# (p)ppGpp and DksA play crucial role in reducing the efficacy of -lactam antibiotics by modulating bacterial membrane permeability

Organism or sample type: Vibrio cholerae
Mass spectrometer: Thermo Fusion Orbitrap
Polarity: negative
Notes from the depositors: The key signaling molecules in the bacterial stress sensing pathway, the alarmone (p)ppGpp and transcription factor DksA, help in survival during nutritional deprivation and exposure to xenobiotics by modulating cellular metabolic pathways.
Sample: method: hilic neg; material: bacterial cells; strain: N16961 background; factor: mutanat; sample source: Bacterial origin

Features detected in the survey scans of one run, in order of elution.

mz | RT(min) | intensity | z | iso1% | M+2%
213.150 | 7.00 | 5.7e3 | - | - | -
158.127 | 7.00 | 5.2e3 | - | - | -
161.945 | 7.00 | 4.8e3 | - | - | -
164.035 | 7.00 | 4.8e3 | - | - | -
256.843 | 7.00 | 4.6e3 | - | - | -
112.999 | 7.00 | 4.5e3 | - | - | -
174.992 | 7.03 | 1.5e4 | - | - | -
334.896 | 7.03 | 1.4e4 | - | - | -
248.811 | 7.03 | 8.9e3 | - | - | -
318.864 | 7.03 | 8.5e3 | - | - | -
360.823 | 7.03 | 8.4e3 | - | - | -
540.745 | 7.03 | 7.1e3 | - | - | -
272.838 | 7.03 | 7.0e3 | - | - | -
220.887 | 7.03 | 6.4e3 | - | - | -
542.743 | 7.03 | 6.0e3 | - | - | -
362.820 | 7.03 | 6.0e3 | - | - | -
264.914 | 7.03 | 4.8e3 | - | - | -
270.859 | 7.06 | 3.7e4 | - | - | -
368.836 | 7.06 | 3.3e4 | - | - | -
334.838 | 7.06 | 3.0e4 | - | - | -
160.949 | 7.06 | 2.4e4 | - | - | -
827.268 | 7.06 | 2.2e4 | - | - | -
370.833 | 7.06 | 1.8e4 | - | - | -
272.856 | 7.06 | 1.6e4 | - | - | -
326.825 | 7.06 | 1.6e4 | - | - | -
336.837 | 7.06 | 1.2e4 | - | - | -
424.802 | 7.06 | 1.1e4 | - | - | -
370.815 | 7.06 | 1.1e4 | - | - | -
228.848 | 7.06 | 9.8e3 | - | - | -
526.834 | 7.06 | 9.6e3 | - | - | -
408.771 | 7.06 | 9.0e3 | - | - | -
328.823 | 7.06 | 8.7e3 | - | - | -
532.772 | 7.06 | 7.7e3 | - | - | -
468.792 | 7.06 | 7.1e3 | - | - | -
94.980 | 7.06 | 6.7e3 | - | - | -
522.779 | 7.06 | 6.5e3 | - | - | -
434.795 | 7.06 | 6.3e3 | - | - | -
568.767 | 7.06 | 6.3e3 | - | - | -
566.769 | 7.06 | 6.2e3 | - | - | -
372.813 | 7.06 | 5.5e3 | - | - | -
470.790 | 7.06 | 4.9e3 | - | - | -
296.882 | 7.09 | 4.4e4 | - | - | -
448.847 | 7.09 | 3.9e4 | - | - | -
236.861 | 7.09 | 2.5e4 | - | - | -
432.815 | 7.09 | 2.0e4 | - | - | -
116.959 | 7.09 | 1.9e4 | - | - | -
530.792 | 7.09 | 1.7e4 | - | - | -
628.769 | 7.09 | 1.7e4 | - | - | -
254.891 | 7.09 | 1.4e4 | - | - | -
468.811 | 7.09 | 1.2e4 | - | - | -
396.858 | 7.09 | 1.2e4 | - | - | -
156.965 | 7.09 | 1.1e4 | - | - | -
298.881 | 7.09 | 1.0e4 | - | - | -
238.877 | 7.09 | 8.1e3 | - | - | -
434.813 | 7.09 | 7.6e3 | - | - | -
728.726 | 7.09 | 7.5e3 | - | - | -
592.793 | 7.09 | 7.4e3 | - | - | -
238.859 | 7.09 | 6.6e3 | - | - | -
157.015 | 7.12 | 3.8e4 | - | - | -
157.013 | 7.12 | 2.9e4 | - | - | -
492.837 | 7.12 | 2.6e4 | - | - | -
546.824 | 7.12 | 2.1e4 | - | - | -
564.790 | 7.12 | 1.9e4 | - | - | -
242.950 | 7.12 | 1.8e4 | - | - | -
224.166 | 7.12 | 1.7e4 | - | - | -
156.970 | 7.12 | 1.6e4 | - | - | -
438.905 | 7.12 | 1.6e4 | - | - | -
156.973 | 7.12 | 1.6e4 | - | - | -
386.865 | 7.12 | 1.4e4 | - | - | -
566.788 | 7.12 | 1.2e4 | - | - | -
144.954 | 7.12 | 9.9e3 | - | - | -
143.970 | 7.12 | 9.4e3 | - | - | -
664.765 | 7.12 | 9.4e3 | - | - | -
592.811 | 7.12 | 9.1e3 | - | - | -
576.798 | 7.12 | 8.4e3 | - | - | -
336.854 | 7.12 | 8.3e3 | - | - | -
674.775 | 7.12 | 8.2e3 | - | - | -
120.928 | 7.12 | 8.0e3 | - | - | -
624.811 | 7.12 | 7.6e3 | - | - | -
264.961 | 7.12 | 7.5e3 | - | - | -
494.853 | 7.12 | 5.6e3 | - | - | -
272.874 | 7.12 | 5.2e3 | - | - | -
354.820 | 7.12 | 4.6e3 | - | - | -
552.772 | 7.12 | 4.4e3 | - | - | -
788.747 | 7.12 | 4.4e3 | - | - | -
574.819 | 7.15 | 4.2e4 | - | - | -
688.810 | 7.15 | 4.2e4 | - | - | -
340.928 | 7.15 | 3.9e4 | - | - | -
550.879 | 7.15 | 3.4e4 | - | - | -
476.842 | 7.15 | 3.3e4 | - | - | -
604.866 | 7.15 | 3.3e4 | - | - | -
672.796 | 7.15 | 3.3e4 | - | - | -
328.901 | 7.15 | 3.2e4 | - | - | -
452.901 | 7.15 | 3.2e4 | - | - | -
648.856 | 7.15 | 3.0e4 | - | - | -
384.867 | 7.15 | 2.8e4 | - | - | -
286.890 | 7.15 | 2.7e4 | - | - | -
298.917 | 7.15 | 2.7e4 | - | - | -
784.789 | 7.15 | 2.7e4 | - | - | -
688.791 | 7.15 | 2.6e4 | - | - | -
396.894 | 7.15 | 2.6e4 | - | - | -
590.814 | 7.15 | 2.4e4 | - | - | -
576.817 | 7.15 | 2.1e4 | - | - | -
139.975 | 7.15 | 2.0e4 | - | - | -
482.844 | 7.15 | 1.8e4 | - | - | -
646.877 | 7.15 | 1.8e4 | - | - | -
494.871 | 7.15 | 1.8e4 | - | - | -
118.931 | 7.15 | 1.8e4 | - | - | -
380.863 | 7.15 | 1.6e4 | - | - | -
786.768 | 7.15 | 1.6e4 | - | - | -
282.886 | 7.15 | 1.5e4 | - | - | -
330.898 | 7.15 | 1.5e4 | - | - | -
354.924 | 7.15 | 1.5e4 | - | - | -
674.794 | 7.15 | 1.4e4 | - | - | -
644.801 | 7.15 | 1.4e4 | - | - | -
662.767 | 7.15 | 1.4e4 | - | - | -
212.957 | 7.15 | 1.3e4 | - | - | -
478.840 | 7.15 | 1.2e4 | - | - | -
484.842 | 7.15 | 1.2e4 | - | - | -
288.888 | 7.15 | 1.2e4 | - | - | -
690.789 | 7.15 | 1.2e4 | - | - | -
230.923 | 7.15 | 1.1e4 | - | - | -
494.834 | 7.15 | 1.1e4 | - | - | -
726.747 | 7.15 | 8.9e3 | - | - | -
742.778 | 7.15 | 8.4e3 | - | - | -
646.796 | 7.15 | 7.7e3 | - | - | -
396.877 | 7.15 | 7.6e3 | - | - | -
370.851 | 7.15 | 7.6e3 | - | - | -
256.947 | 7.15 | 7.0e3 | - | - | -
100.964 | 7.15 | 6.9e3 | - | - | -
226.937 | 7.15 | 6.8e3 | - | - | -
298.899 | 7.15 | 6.5e3 | - | - | -
772.771 | 7.15 | 6.3e3 | - | - | -
532.791 | 7.15 | 6.1e3 | - | - | -
468.829 | 7.15 | 5.8e3 | - | - | -
314.980 | 7.15 | 5.1e3 | - | - | -
352.868 | 7.18 | 1.8e4 | - | - | -
434.948 | 7.18 | 1.6e4 | - | - | -
157.011 | 7.18 | 1.5e4 | - | - | -
156.971 | 7.18 | 1.1e4 | - | - | -
380.844 | 7.18 | 7.4e3 | - | - | -
160.968 | 7.18 | 5.7e3 | - | - | -
478.821 | 7.18 | 5.6e3 | - | - | -
236.919 | 7.20 | 3.1e4 | - | - | -
490.915 | 7.20 | 2.1e4 | - | - | -
280.945 | 7.20 | 1.5e4 | - | - | -
378.922 | 7.20 | 1.4e4 | - | - | -
670.838 | 7.20 | 1.4e4 | - | - | -
296.959 | 7.20 | 1.3e4 | - | - | -
140.995 | 7.23 | 3.7e4 | - | - | -
224.978 | 7.23 | 2.0e4 | - | - | -
116.928 | 7.23 | 1.5e4 | - | - | -
240.992 | 7.23 | 1.1e4 | - | - | -
178.973 | 7.26 | 3.1e4 | - | - | -
576.952 | 7.26 | 2.5e4 | - | - | -
320.971 | 7.29 | 3.8e4 | - | - | -
166.994 | 7.29 | 3.6e4 | - | - | -
314.969 | 7.29 | 3.3e4 | - | - | -
232.966 | 7.29 | 2.2e4 | - | - | -
594.962 | 7.29 | 1.6e4 | - | - | -
126.986 | 7.29 | 1.3e4 | - | - | -
322.968 | 7.29 | 1.3e4 | - | - | -
550.949 | 7.32 | 3.0e4 | - | - | -
102.957 | 7.32 | 2.9e4 | - | - | -
332.003 | 7.32 | 2.7e4 | - | - | -
600.971 | 7.32 | 2.7e4 | - | - | -
587.982 | 7.32 | 2.6e4 | - | - | -
402.975 | 7.32 | 2.6e4 | - | - | -
143.991 | 7.32 | 2.4e4 | - | - | -
468.946 | 7.32 | 2.4e4 | - | - | -
538.965 | 7.32 | 2.2e4 | - | - | -
639.957 | 7.32 | 2.2e4 | - | - | -
141.087 | 7.32 | 1.9e4 | - | - | -
141.068 | 7.32 | 1.9e4 | - | - | -
171.027 | 7.32 | 1.7e4 | - | - | -
436.965 | 7.32 | 1.3e4 | - | - | -
141.100 | 7.32 | 1.3e4 | - | - | -
104.954 | 7.32 | 1.1e4 | - | - | -
598.955 | 7.35 | 4.4e4 | 1 | 45 | -
545.973 | 7.35 | 4.1e4 | - | - | -
714.955 | 7.35 | 3.9e4 | - | - | -
688.974 | 7.35 | 3.9e4 | - | - | -
632.952 | 7.35 | 3.9e4 | - | - | -
647.972 | 7.35 | 3.7e4 | - | - | -
802.954 | 7.35 | 3.7e4 | 1 | 62 | -
796.957 | 7.35 | 3.6e4 | - | - | -
606.971 | 7.35 | 3.5e4 | 2 | 45 | -
673.028 | 7.35 | 3.5e4 | - | - | -
198.976 | 7.35 | 3.4e4 | - | - | -
748.946 | 7.35 | 3.3e4 | - | - | -
282.958 | 7.35 | 3.0e4 | - | - | -
729.976 | 7.35 | 2.9e4 | - | - | -
512.987 | 7.35 | 2.7e4 | - | - | -
364.961 | 7.35 | 2.7e4 | - | - | -
966.960 | 7.35 | 2.7e4 | - | - | -
912.952 | 7.35 | 2.6e4 | - | - | -
348.966 | 7.35 | 2.5e4 | - | - | -
398.987 | 7.35 | 2.5e4 | - | - | -
682.974 | 7.35 | 2.4e4 | - | - | -
260.976 | 7.35 | 2.2e4 | - | - | -
182.013 | 7.35 | 2.2e4 | - | - | -
856.945 | 7.35 | 2.2e4 | - | - | -
950.929 | 7.35 | 2.2e4 | - | - | -
799.969 | 7.35 | 2.1e4 | - | - | -
140.986 | 7.35 | 2.1e4 | - | - | -
512.972 | 7.35 | 1.8e4 | - | - | -
266.963 | 7.35 | 1.8e4 | - | - | -
733.940 | 7.35 | 1.7e4 | - | - | -
673.950 | 7.35 | 1.7e4 | - | - | -
794.966 | 7.35 | 1.6e4 | - | - | -
658.976 | 7.35 | 1.6e4 | - | - | -
430.969 | 7.35 | 1.6e4 | - | - | -
703.473 | 7.35 | 1.6e4 | - | - | -
546.963 | 7.35 | 1.4e4 | - | - | -
613.960 | 7.35 | 1.2e4 | - | - | -
350.963 | 7.35 | 1.0e4 | - | - | -
577.010 | 7.38 | 4.4e4 | - | - | -
884.957 | 7.38 | 4.4e4 | - | - | -
885.966 | 7.38 | 4.4e4 | - | - | -
579.967 | 7.38 | 4.3e4 | - | - | -
669.479 | 7.38 | 4.2e4 | - | - | -
743.973 | 7.38 | 3.8e4 | - | - | -
687.007 | 7.38 | 3.8e4 | - | - | -
727.019 | 7.38 | 3.8e4 | - | - | -
628.478 | 7.38 | 3.6e4 | 2 | 59 | -
784.975 | 7.38 | 3.5e4 | - | - | -
825.976 | 7.38 | 3.2e4 | - | - | -
546.981 | 7.38 | 3.2e4 | - | - | -
830.949 | 7.38 | 3.1e4 | - | - | -
575.496 | 7.38 | 3.0e4 | - | - | -
565.969 | 7.38 | 3.0e4 | - | - | -
873.986 | 7.38 | 2.9e4 | - | - | -
305.090 | 7.38 | 2.7e4 | - | - | -
897.530 | 7.38 | 2.5e4 | - | - | -
141.044 | 7.38 | 2.5e4 | - | - | -
316.984 | 7.38 | 2.5e4 | - | - | -
140.989 | 7.38 | 2.3e4 | - | - | -
82.003 | 7.38 | 2.1e4 | - | - | -
386.943 | 7.38 | 2.0e4 | - | - | -
837.957 | 7.38 | 1.9e4 | - | - | -
141.119 | 7.38 | 1.9e4 | - | - | -
640.964 | 7.38 | 1.9e4 | - | - | -
386.931 | 7.38 | 1.9e4 | - | - | -
518.968 | 7.38 | 1.8e4 | - | - | -
222.979 | 7.38 | 1.8e4 | - | - | -
621.470 | 7.38 | 1.7e4 | - | - | -
666.943 | 7.38 | 1.7e4 | - | - | -
822.983 | 7.38 | 1.6e4 | - | - | -
804.465 | 7.38 | 1.6e4 | - | - | -
691.209 | 7.38 | 1.6e4 | - | - | -
744.475 | 7.38 | 1.6e4 | - | - | -
638.948 | 7.38 | 1.6e4 | - | - | -
774.942 | 7.38 | 1.4e4 | - | - | -
524.967 | 7.38 | 1.4e4 | - | - | -
200.973 | 7.38 | 1.3e4 | - | - | -
140.832 | 7.38 | 1.3e4 | - | - | -
717.967 | 7.38 | 1.3e4 | - | - | -
617.227 | 7.38 | 1.2e4 | - | - | -
113.993 | 7.38 | 1.0e4 | - | - | -
836.977 | 7.41 | 4.3e4 | - | - | -
567.986 | 7.41 | 4.0e4 | - | - | -
809.022 | 7.41 | 3.8e4 | - | - | -
751.483 | 7.41 | 3.2e4 | - | - | -
918.981 | 7.41 | 3.2e4 | - | - | -
225.111 | 7.41 | 3.1e4 | - | - | -
878.961 | 7.41 | 3.1e4 | - | - | -
84.991 | 7.41 | 2.9e4 | - | - | -
716.997 | 7.41 | 2.9e4 | - | - | -
553.012 | 7.41 | 2.8e4 | - | - | -
446.982 | 7.41 | 2.7e4 | - | - | -
587.477 | 7.41 | 2.5e4 | - | - | -
504.972 | 7.41 | 2.4e4 | - | - | -
635.963 | 7.41 | 2.4e4 | - | - | -
942.941 | 7.41 | 2.2e4 | - | - | -
815.944 | 7.41 | 1.8e4 | - | - | -
904.987 | 7.41 | 1.7e4 | - | - | -
446.964 | 7.41 | 1.5e4 | - | - | -
140.009 | 7.41 | 1.4e4 | - | - | -
618.937 | 7.41 | 1.2e4 | - | - | -
234.981 | 7.41 | 1.2e4 | - | - | -
510.980 | 7.41 | 1.1e4 | - | - | -
464.959 | 7.41 | 1.0e4 | - | - | -
140.918 | 7.44 | 3.9e4 | - | - | -
712.963 | 7.44 | 2.9e4 | - | - | -
140.947 | 7.44 | 2.6e4 | - | - | -
582.981 | 7.44 | 2.5e4 | - | - | -
606.999 | 7.44 | 2.4e4 | - | - | -
664.984 | 7.44 | 2.2e4 | - | - | -
658.955 | 7.44 | 2.1e4 | - | - | -
428.977 | 7.44 | 1.9e4 | - | - | -
127.019 | 7.44 | 1.5e4 | - | - | -
720.951 | 7.44 | 1.4e4 | - | - | -
142.996 | 7.47 | 4.2e4 | - | - | -
630.960 | 7.47 | 3.0e4 | - | - | -
238.968 | 7.47 | 2.6e4 | - | - | -
548.957 | 7.47 | 2.3e4 | - | - | -
264.971 | 7.47 | 1.3e4 | - | - | -
614.929 | 7.50 | 9.2e3 | - | - | -
224.978 | 7.50 | 5.3e3 | - | - | -
220.945 | 7.53 | 2.8e4 | - | - | -
302.948 | 7.53 | 1.9e4 | - | - | -
606.942 | 7.53 | 1.7e4 | - | - | -
384.951 | 7.53 | 1.6e4 | - | - | -
100.985 | 7.53 | 1.6e4 | - | - | -
118.952 | 7.53 | 1.3e4 | - | - | -
566.923 | 7.53 | 1.1e4 | - | - | -
630.903 | 7.53 | 9.3e3 | - | - | -
119.947 | 7.53 | 8.5e3 | - | - | -
144.975 | 7.53 | 8.1e3 | - | - | -
696.849 | 7.53 | 7.3e3 | - | - | -
336.971 | 7.53 | 6.4e3 | - | - | -
120.949 | 7.53 | 6.1e3 | - | - | -
264.953 | 7.53 | 5.5e3 | - | - | -
404.914 | 7.53 | 4.5e3 | - | - | -
524.939 | 7.56 | 1.6e4 | - | - | -
442.936 | 7.56 | 1.6e4 | - | - | -
222.937 | 7.56 | 1.3e4 | - | - | -
484.920 | 7.56 | 1.1e4 | - | - | -
402.917 | 7.56 | 1.1e4 | - | - | -
466.897 | 7.56 | 8.5e3 | - | - | -
564.931 | 7.56 | 7.8e3 | - | - | -
146.966 | 7.56 | 6.9e3 | - | - | -
646.934 | 7.56 | 6.9e3 | - | - | -
564.874 | 7.56 | 6.5e3 | - | - | -
638.890 | 7.56 | 6.2e3 | - | - | -
558.854 | 7.56 | 5.1e3 | - | - | -
638.864 | 7.56 | 5.1e3 | - | - | -
382.886 | 7.56 | 4.5e3 | - | - | -
442.909 | 7.56 | 4.5e3 | - | - | -
98.967 | 7.59 | 4.4e4 | - | - | -
376.964 | 7.59 | 1.9e4 | - | - | -
318.922 | 7.59 | 1.7e4 | - | - | -
320.914 | 7.59 | 1.4e4 | - | - | -
336.945 | 7.59 | 1.4e4 | - | - | -
400.925 | 7.59 | 1.2e4 | - | - | -
540.913 | 7.59 | 1.2e4 | - | - | -
254.942 | 7.59 | 1.2e4 | - | - | -
418.891 | 7.59 | 1.1e4 | - | - | -
582.897 | 7.59 | 1.1e4 | - | - | -
458.967 | 7.59 | 1.0e4 | - | - | -
482.928 | 7.59 | 1.0e4 | - | - | -
622.916 | 7.59 | 9.4e3 | - | - | -
598.871 | 7.59 | 9.3e3 | - | - | -
154.062 | 7.59 | 9.0e3 | - | - | -
418.948 | 7.59 | 8.9e3 | - | - | -
240.908 | 7.59 | 8.0e3 | - | - | -
322.911 | 7.59 | 7.3e3 | - | - | -
654.864 | 7.59 | 6.9e3 | - | - | -
540.829 | 7.59 | 6.8e3 | - | - | -
458.884 | 7.59 | 6.7e3 | - | - | -
638.807 | 7.59 | 6.5e3 | - | - | -
338.943 | 7.59 | 6.5e3 | - | - | -
502.891 | 7.59 | 6.4e3 | - | - | -
540.970 | 7.59 | 6.3e3 | - | - | -
420.888 | 7.59 | 5.9e3 | - | - | -
680.875 | 7.59 | 5.6e3 | - | - | -
622.833 | 7.59 | 5.4e3 | - | - | -
286.917 | 7.59 | 4.6e3 | - | - | -
678.883 | 7.59 | 4.5e3 | - | - | -
96.922 | 7.59 | 4.4e3 | - | - | -
92.928 | 7.61 | 3.2e4 | - | - | -
360.932 | 7.61 | 2.6e4 | - | - | -
500.894 | 7.61 | 1.2e4 | - | - | -
434.922 | 7.61 | 9.8e3 | - | - | -
516.868 | 7.61 | 9.6e3 | - | - | -
124.042 | 7.61 | 9.3e3 | - | - | -
384.894 | 7.61 | 6.9e3 | - | - | -
540.887 | 7.61 | 6.3e3 | - | - | -
312.901 | 7.61 | 6.3e3 | - | - | -
646.877 | 7.61 | 5.6e3 | - | - | -
574.828 | 7.61 | 5.3e3 | - | - | -
163.040 | 7.61 | 5.1e3 | - | - | -
532.900 | 7.61 | 4.8e3 | - | - | -
114.056 | 7.61 | 4.7e3 | - | - | -
394.846 | 7.61 | 4.7e3 | - | - | -
94.925 | 7.64 | 2.2e4 | - | - | -
238.911 | 7.64 | 2.1e4 | - | - | -
136.892 | 7.64 | 1.4e4 | - | - | -
259.023 | 7.64 | 9.8e3 | - | - | -
376.881 | 7.64 | 7.6e3 | - | - | -
474.858 | 7.64 | 7.0e3 | - | - | -
207.046 | 7.64 | 6.8e3 | - | - | -
214.866 | 7.64 | 6.5e3 | - | - | -
556.861 | 7.64 | 6.2e3 | - | - | -
518.865 | 7.64 | 6.1e3 | - | - | -
580.906 | 7.64 | 6.0e3 | - | - | -
214.950 | 7.64 | 5.7e3 | - | - | -
426.022 | 7.64 | 5.3e3 | - | - | -
516.926 | 7.64 | 4.8e3 | - | - | -
298.932 | 7.64 | 4.7e3 | - | - | -
476.850 | 7.64 | 4.5e3 | - | - | -
600.869 | 7.64 | 4.4e3 | - | - | -
494.821 | 7.64 | 4.3e3 | - | - | -
336.888 | 7.67 | 1.9e4 | - | - | -
435.270 | 7.67 | 1.0e4 | - | - | -
294.877 | 7.67 | 8.6e3 | - | - | -
220.887 | 7.67 | 8.2e3 | - | - | -
375.249 | 7.67 | 8.0e3 | - | - | -
180.840 | 7.67 | 7.9e3 | - | - | -
498.902 | 7.67 | 6.9e3 | - | - | -
